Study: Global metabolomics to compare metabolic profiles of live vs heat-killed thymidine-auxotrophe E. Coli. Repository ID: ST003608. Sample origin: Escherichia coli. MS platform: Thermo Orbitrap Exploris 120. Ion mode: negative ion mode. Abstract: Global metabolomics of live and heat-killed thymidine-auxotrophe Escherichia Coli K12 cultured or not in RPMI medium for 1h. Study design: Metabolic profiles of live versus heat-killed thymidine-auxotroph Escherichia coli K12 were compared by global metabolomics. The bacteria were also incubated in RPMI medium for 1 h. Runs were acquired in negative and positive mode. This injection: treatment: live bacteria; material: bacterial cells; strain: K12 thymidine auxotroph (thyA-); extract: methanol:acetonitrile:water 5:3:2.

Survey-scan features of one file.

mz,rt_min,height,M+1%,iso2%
317.037,1.89,7.7e4,-,-
165.019,1.89,7.4e4,-,-
361.187,1.89,7.2e4,-,-
165.092,1.89,6.2e4,-,-
289.070,1.90,1.9e5,-,-
136.863,1.90,1.2e5,-,-
295.137,1.90,9.1e4,-,-
341.179,1.90,9.1e4,-,-
257.819,1.90,8.4e4,-,-
371.207,1.90,8.3e4,-,-
289.129,1.90,6.7e4,-,-
705.298,1.90,6.2e5,28,-
164.840,1.90,2.0e5,-,-
329.197,1.90,1.6e5,-,-
351.217,1.90,1.1e5,-,-
209.103,1.90,9.6e4,-,-
254.093,1.90,7.5e4,-,-
129.092,1.91,4.8e5,-,-
208.105,1.91,1.4e5,-,-
287.223,1.91,1.4e5,-,-
256.192,1.91,1.3e5,-,-
392.977,1.91,9.8e4,-,-
412.171,1.91,9.1e4,-,-
476.979,1.91,8.8e4,-,-
313.115,1.91,4.7e5,-,-
534.985,1.91,4.6e5,-,-
138.020,1.91,3.4e5,-,-
506.990,1.91,2.2e5,-,-
256.846,1.91,1.7e5,-,-
442.994,1.91,1.7e5,-,-
283.137,1.91,1.5e5,-,-
171.832,1.91,1.2e5,-,-
336.021,1.91,8.7e4,-,-
345.155,1.91,7.2e4,-,-
212.127,1.91,6.5e4,-,-
403.197,1.91,6.5e4,-,-
601.323,1.92,2.5e5,45,-
325.203,1.92,1.5e5,-,-
177.092,1.92,1.2e5,-,-
298.119,1.92,7.5e4,-,-
329.233,1.92,4.3e5,21,-
282.207,1.92,2.0e5,-,-
197.808,1.92,1.6e5,-,-
195.811,1.92,1.5e5,-,-
375.278,1.92,1.4e5,-,-
255.822,1.92,1.1e5,-,-
483.100,1.92,8.5e4,-,-
166.835,1.92,8.5e4,-,-
345.192,1.92,8.0e4,-,-
449.130,1.92,7.9e4,-,-
97.328,1.92,7.7e4,-,-
331.285,1.92,6.6e4,-,-
273.075,1.92,3.4e5,-,-
150.002,1.92,2.0e5,-,-
201.906,1.92,1.5e5,-,-
284.103,1.92,1.4e5,-,-
331.176,1.92,9.5e4,-,-
335.143,1.92,8.1e4,-,-
791.334,1.93,4.3e5,49,-
194.987,1.93,2.5e5,-,-
309.171,1.93,1.0e5,-,-
162.104,1.93,9.9e4,-,-
415.234,1.93,8.7e4,-,-
355.195,1.93,8.2e4,-,-
575.104,1.93,7.0e4,-,-
420.153,1.93,2.6e5,-,-
169.087,1.93,2.4e5,-,-
309.153,1.93,2.4e5,-,-
162.842,1.93,2.1e5,-,-
443.066,1.93,1.7e5,-,-
307.159,1.93,1.2e5,-,-
199.805,1.93,1.1e5,-,-
93.824,1.93,8.6e4,-,-
492.127,1.93,8.5e4,-,-
176.884,1.93,8.3e4,-,-
421.018,1.93,8.1e4,-,-
141.092,1.93,7.2e4,-,-
96.970,1.93,6.8e4,-,-
222.121,1.94,6.9e5,-,-
355.112,1.94,3.5e5,-,-
419.021,1.94,2.2e5,-,-
118.927,1.94,2.2e5,-,-
365.140,1.94,1.8e5,-,-
481.257,1.94,1.7e5,-,-
383.044,1.94,1.5e5,-,-
94.981,1.94,1.2e5,-,-
357.109,1.94,1.1e5,-,-
705.426,1.94,1.1e5,-,-
311.187,1.94,1.0e5,-,-
437.071,1.94,1.0e5,-,-
490.130,1.94,9.0e4,-,-
238.913,1.94,8.0e4,-,-
333.135,1.94,8.0e4,-,-
382.131,1.94,7.8e4,-,-
673.421,1.94,7.5e4,-,-
134.897,1.94,6.7e4,-,-
257.176,1.94,4.7e5,16,-
83.025,1.94,3.7e5,-,-
323.107,1.94,2.5e5,-,-
171.832,1.94,1.9e5,-,-
408.269,1.94,1.5e5,-,-
429.050,1.94,1.5e5,-,-
543.445,1.94,1.4e5,-,-
397.078,1.94,1.4e5,-,-
299.187,1.94,1.2e5,-,-
516.956,1.94,1.0e5,-,-
283.191,1.94,8.4e4,-,-
189.861,1.94,8.2e4,-,-
603.179,1.94,6.3e4,-,-
373.242,1.95,9.1e4,-,-
197.118,1.95,7.5e4,-,-
425.071,1.95,1.2e5,-,-
152.035,1.95,1.1e5,-,-
287.187,1.95,1.0e5,-,-
877.371,1.96,2.6e5,56,-
255.160,1.96,1.5e5,-,-
321.174,1.96,1.3e5,-,-
426.186,1.96,1.1e5,-,-
341.252,1.96,8.8e4,-,-
128.010,1.96,7.3e4,-,-
329.153,1.96,5.1e5,30,34
270.208,1.96,4.7e5,-,-
236.105,1.96,4.2e5,-,-
343.213,1.96,3.8e5,19,-
221.155,1.96,3.2e5,-,-
134.866,1.96,1.7e5,-,-
257.133,1.96,1.6e5,-,-
127.897,1.96,9.5e4,-,-
96.020,1.96,8.9e4,-,-
357.192,1.96,8.5e4,-,-
389.292,1.96,2.7e5,-,-
371.084,1.96,2.2e5,-,-
93.001,1.96,2.2e5,-,-
451.086,1.96,2.1e5,-,-
323.169,1.96,2.1e5,31,-
396.146,1.96,1.5e5,-,-
427.086,1.96,1.3e5,-,-
118.016,1.96,9.2e4,-,-
216.854,1.97,5.9e5,-,-
411.094,1.97,4.4e5,22,-
379.156,1.97,3.1e5,-,-
719.441,1.97,3.1e5,59,-
623.345,1.97,2.4e5,-,-
645.327,1.97,2.3e5,-,-
695.351,1.97,2.0e5,-,-
183.012,1.97,1.4e5,-,-
77.792,1.97,1.1e5,-,-
417.156,1.97,1.1e5,-,-
357.086,1.97,7.8e4,-,-
142.020,1.97,6.1e4,-,-
387.287,1.97,3.2e5,-,-
284.223,1.97,2.1e5,-,-
177.095,1.97,1.4e5,-,-
417.230,1.97,1.3e5,-,-
343.071,1.97,1.3e5,-,-
429.083,1.97,9.5e4,-,-
425.213,1.97,8.9e4,-,-
171.832,1.97,7.6e4,-,-
401.302,1.98,5.7e5,24,-
305.216,1.98,5.3e5,25,-
377.258,1.98,1.8e5,-,-
163.080,1.98,1.4e5,-,-
93.824,1.98,1.2e5,-,-
433.263,1.98,9.0e4,-,-
452.089,1.98,7.2e4,-,-
315.181,1.98,6.7e4,-,-
223.128,1.98,6.5e4,-,-
269.176,1.98,1.3e5,-,-
285.171,1.98,1.0e5,-,-
373.135,1.98,8.9e4,-,-
225.150,1.98,7.1e4,-,-
161.914,1.99,1.6e5,-,-
229.181,1.99,4.9e5,-,-
97.328,1.99,2.0e5,-,-
251.114,1.99,1.4e5,-,-
118.933,1.99,9.3e4,-,-
383.143,2.00,6.8e5,21,45
313.238,2.00,4.1e5,-,-
425.110,2.00,3.9e5,-,-
483.273,2.00,3.3e5,-,-
465.102,2.00,1.9e5,-,-
673.358,2.00,1.7e5,-,-
337.184,2.00,1.7e5,-,-
164.840,2.00,1.4e5,-,-
637.361,2.00,1.2e5,-,-
234.820,2.00,1.1e5,-,-
443.226,2.00,9.6e4,-,-
411.161,2.00,7.9e4,-,-
375.269,2.00,7.3e4,-,-
733.457,2.00,4.0e5,47,-
393.172,2.00,2.5e5,-,-
709.367,2.00,2.4e5,-,-
509.289,2.00,2.3e5,-,-
217.854,2.00,1.8e5,-,-
410.162,2.00,1.5e5,-,-
155.108,2.00,1.4e5,-,-
407.187,2.00,1.3e5,-,-
439.183,2.00,8.5e4,-,-
81.296,2.00,7.8e4,-,-
323.190,2.01,3.3e5,-,-
289.054,2.01,2.7e5,-,-
332.174,2.01,1.3e5,-,-
297.047,2.01,1.2e5,-,-
341.252,2.01,9.9e4,-,-
391.197,2.01,7.1e4,-,-
271.192,2.01,4.4e5,-,-
405.268,2.01,3.4e5,-,-
372.138,2.01,1.2e5,-,-
448.167,2.01,1.1e5,-,-
409.057,2.01,6.7e4,-,-
473.403,2.01,4.4e5,-,-
485.280,2.01,3.5e5,-,-
227.202,2.01,2.7e5,-,-
299.186,2.01,2.0e5,-,-
299.081,2.01,1.8e5,-,-
219.088,2.01,1.5e5,-,-
431.177,2.01,1.4e5,-,-
449.312,2.01,1.4e5,-,-
343.231,2.01,1.3e5,-,-
384.178,2.01,1.3e5,-,-
327.218,2.01,1.2e5,-,-
502.112,2.01,1.2e5,-,-
390.329,2.01,1.1e5,-,-
452.294,2.01,1.0e5,-,-
373.278,2.01,1.0e5,-,-
497.129,2.02,3.0e5,-,-
261.985,2.02,1.5e5,-,-
443.224,2.02,1.5e5,-,-
455.276,2.02,1.4e5,-,-
557.095,2.02,1.2e5,-,-
100.934,2.02,8.8e4,-,-
730.539,2.02,8.6e4,-,-
345.228,2.02,8.6e4,-,-
357.211,2.02,7.4e4,-,-
305.176,2.02,2.8e5,-,-
185.155,2.02,1.8e5,-,-
357.228,2.02,1.3e5,-,-
135.945,2.02,1.2e5,-,-
284.223,2.02,1.2e5,-,-
521.119,2.02,7.6e4,-,-
397.158,2.03,5.0e5,-,-
747.473,2.03,3.1e5,-,-
501.111,2.03,2.4e5,-,-
439.125,2.03,2.4e5,-,-
237.150,2.03,1.9e5,-,-
114.936,2.03,1.3e5,-,-
723.382,2.03,1.2e5,-,-
403.195,2.03,1.2e5,-,-
585.328,2.03,7.9e4,-,-
83.025,2.03,3.6e5,-,-
430.182,2.03,2.3e5,-,-
229.145,2.03,2.1e5,-,-
445.138,2.03,2.0e5,-,-
399.156,2.03,1.5e5,-,-
287.223,2.03,1.2e5,-,-
401.273,2.03,1.1e5,-,-
315.254,2.03,1.1e5,-,-
387.257,2.03,8.3e4,-,-
240.059,2.04,5.9e5,-,-
224.028,2.04,2.7e5,-,-
225.025,2.04,1.7e5,-,-
352.072,2.04,1.6e5,-,-
98.025,2.04,8.2e4,-,-
445.186,2.04,3.0e5,-,-
358.122,2.04,2.5e5,-,-
285.207,2.05,5.9e5,-,-
375.280,2.05,3.0e5,-,-
283.192,2.05,2.4e5,-,-
499.126,2.05,1.7e5,-,-
398.258,2.05,1.0e5,-,-
469.229,2.05,9.4e4,-,-
353.215,2.05,2.4e5,-,-
147.959,2.05,1.5e5,-,-
285.065,2.05,1.1e5,-,-
669.298,2.05,8.5e4,-,-
381.232,2.05,6.3e5,-,-
134.897,2.05,2.0e5,-,-
125.899,2.05,1.9e5,-,-
136.026,2.05,1.6e5,-,-
255.160,2.05,1.4e5,-,-
475.381,2.05,9.0e4,-,-
498.131,2.05,8.1e4,-,-
349.091,2.06,3.0e5,-,-
195.139,2.06,2.9e5,-,-
321.211,2.06,2.3e5,-,-
146.035,2.06,9.8e4,-,-
425.258,2.06,4.4e5,-,-
164.929,2.06,1.2e5,-,-
425.213,2.06,1.2e5,-,-
727.632,2.06,1.0e5,-,-
418.271,2.06,1.0e5,-,-
87.801,2.06,6.6e4,-,-
92.928,2.07,5.5e5,-,-
351.221,2.07,2.3e5,-,-
421.263,2.07,1.9e5,-,-
395.246,2.07,1.8e5,-,-
128.010,2.07,1.2e5,-,-
563.249,2.07,1.1e5,-,-
467.265,2.07,1.0e5,-,-
223.134,2.07,1.8e5,-,-
431.105,2.07,1.0e5,-,-
286.211,2.07,1.0e5,-,-
501.219,2.07,6.2e4,-,-
239.094,2.08,1.9e5,-,-
372.138,2.08,1.8e5,-,-
134.897,2.08,1.5e5,-,-
667.063,2.08,1.4e5,-,-
389.340,2.08,1.4e5,-,-
375.306,2.08,3.6e5,-,-
371.244,2.08,3.6e5,-,-
169.123,2.08,2.7e5,-,-
389.256,2.08,2.3e5,-,-
347.226,2.08,1.4e5,-,-
730.539,2.08,1.2e5,-,-
297.207,2.08,1.1e5,-,-
425.240,2.08,1.1e5,-,-
361.242,2.09,2.7e5,-,-
466.310,2.09,2.5e5,-,-
299.223,2.09,2.4e5,-,-
153.869,2.09,2.4e5,-,-
726.588,2.09,2.1e5,-,-
155.866,2.09,1.9e5,-,-
443.224,2.09,1.7e5,-,-
528.255,2.09,1.6e5,-,-
407.283,2.09,1.5e5,-,-
219.088,2.09,1.4e5,-,-
389.345,2.09,1.3e5,-,-
375.267,2.09,1.2e5,-,-
261.985,2.09,1.1e5,-,-
422.151,2.09,4.3e5,-,-
489.278,2.09,4.2e5,-,-
666.060,2.09,2.7e5,-,-
93.824,2.09,2.4e5,-,-
359.120,2.09,2.3e5,-,-
490.281,2.09,2.2e5,-,-
207.139,2.09,2.1e5,-,-
167.837,2.09,1.5e5,-,-
503.108,2.09,1.5e5,-,-
751.641,2.09,1.4e5,-,-
348.203,2.09,1.4e5,-,-
243.160,2.09,1.2e5,-,-
368.219,2.10,2.5e5,-,-
445.201,2.10,1.9e5,-,-
443.252,2.10,1.5e5,-,-
404.328,2.10,1.3e5,-,-
838.554,2.10,9.7e4,-,-
631.516,2.10,3.1e5,-,-
421.155,2.10,2.3e5,-,-
341.091,2.10,2.3e5,-,-
689.581,2.10,2.1e5,-,-
435.278,2.10,2.1e5,-,-
565.396,2.10,1.8e5,-,-
439.273,2.10,1.6e5,-,-
675.480,2.10,1.5e5,-,-
112.015,2.10,1.5e5,-,-
525.311,2.10,1.5e5,-,-
417.090,2.10,1.3e5,-,-
115.077,2.10,1.3e5,-,-
393.295,2.10,1.2e5,-,-
241.181,2.10,5.0e5,-,-
449.174,2.10,2.8e5,-,-
423.153,2.10,1.5e5,-,-
371.226,2.10,1.3e5,-,-
240.081,2.10,1.3e5,-,-
433.263,2.10,1.3e5,-,-
491.191,2.10,1.3e5,-,-
459.202,2.11,3.0e5,-,-
353.210,2.11,2.8e5,-,-
585.492,2.11,2.3e5,-,-
407.061,2.11,1.4e5,-,-
779.517,2.11,1.2e5,-,-
541.305,2.11,1.2e5,-,-
411.161,2.11,1.1e5,-,-
97.328,2.11,5.7e5,-,-
375.277,2.11,4.1e5,-,-
93.021,2.11,2.7e5,-,-
561.401,2.11,2.1e5,-,-
702.508,2.11,2.0e5,-,-
165.019,2.11,1.4e5,-,-
444.261,2.11,1.1e5,-,-
379.104,2.11,1.1e5,-,-
373.135,2.11,1.0e5,-,-
164.929,2.11,9.2e4,-,-
375.309,2.12,5.7e5,-,-
390.276,2.12,2.9e5,-,-
378.301,2.12,2.4e5,-,-
167.144,2.12,1.7e5,-,-
613.560,2.12,1.6e5,-,-
425.240,2.12,1.6e5,-,-
341.167,2.12,1.5e5,-,-
358.127,2.12,1.1e5,-,-
136.863,2.12,9.3e4,-,-
403.252,2.12,3.5e5,-,-
390.330,2.12,2.8e5,-,-
429.333,2.12,2.3e5,-,-
277.181,2.12,1.7e5,-,-
491.360,2.12,1.7e5,-,-
439.183,2.12,1.7e5,-,-
387.257,2.12,1.4e5,-,-
101.024,2.12,1.3e5,-,-
